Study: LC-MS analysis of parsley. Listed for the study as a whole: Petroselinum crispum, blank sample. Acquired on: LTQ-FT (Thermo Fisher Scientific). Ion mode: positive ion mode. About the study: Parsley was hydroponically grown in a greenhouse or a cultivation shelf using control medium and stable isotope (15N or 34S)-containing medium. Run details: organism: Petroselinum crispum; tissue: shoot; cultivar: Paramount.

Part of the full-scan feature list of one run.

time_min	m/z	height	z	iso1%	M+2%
37.33	787.209	4.1e5	1	35	9
37.37	595.165	6.5e6	1	25	4
37.47	450.197	2.7e5	1	19	2
37.47	462.291	1.7e5	1	18	-
37.50	641.171	4.9e5	1	27	5
37.53	697.162	1.4e5	1	31	7
37.62	520.296	2.2e6	1	18	2
37.62	541.226	2.0e5	1	23	7
37.62	548.328	1.8e5	1	24	3
37.65	480.244	6.5e5	1	19	2
37.78	580.299	8.3e5	1	18	3
37.84	538.286	4.2e5	1	23	2
37.87	388.254	1.1e6	1	13	1
37.87	371.228	2.2e5	1	15	3
37.90	535.203	1.2e5	1	22	-
37.90	265.092	1.2e5	-	-	-
37.93	420.186	3.3e6	1	15	1
37.93	822.338	1.4e6	1	35	8
38.03	760.266	1.9e5	1	36	7
38.03	758.270	1.3e5	1	33	-
38.03	594.334	1.3e5	1	27	-
38.09	356.116	1.3e5	1	17	-
38.12	697.160	3.0e6	1	28	5
38.12	831.234	8.5e5	1	34	9
38.12	358.112	2.5e5	1	15	-
38.15	521.202	2.0e5	1	27	-
38.19	482.260	3.0e5	1	17	-
38.19	727.209	1.4e5	1	35	8
38.22	519.243	7.6e5	1	21	2
38.22	387.201	4.1e5	1	15	1
38.26	458.260	3.3e5	1	15	2
38.26	441.233	2.8e5	1	18	-
38.29	682.386	2.3e5	1	26	6
38.42	344.134	4.2e5	1	12	1
38.48	330.194	2.1e5	1	13	3
38.51	402.233	1.2e6	1	13	1
38.51	385.207	1.7e5	1	16	-
38.51	430.265	1.3e5	1	17	-
38.57	727.170	6.3e6	1	28	6
38.57	771.214	4.1e5	1	37	9
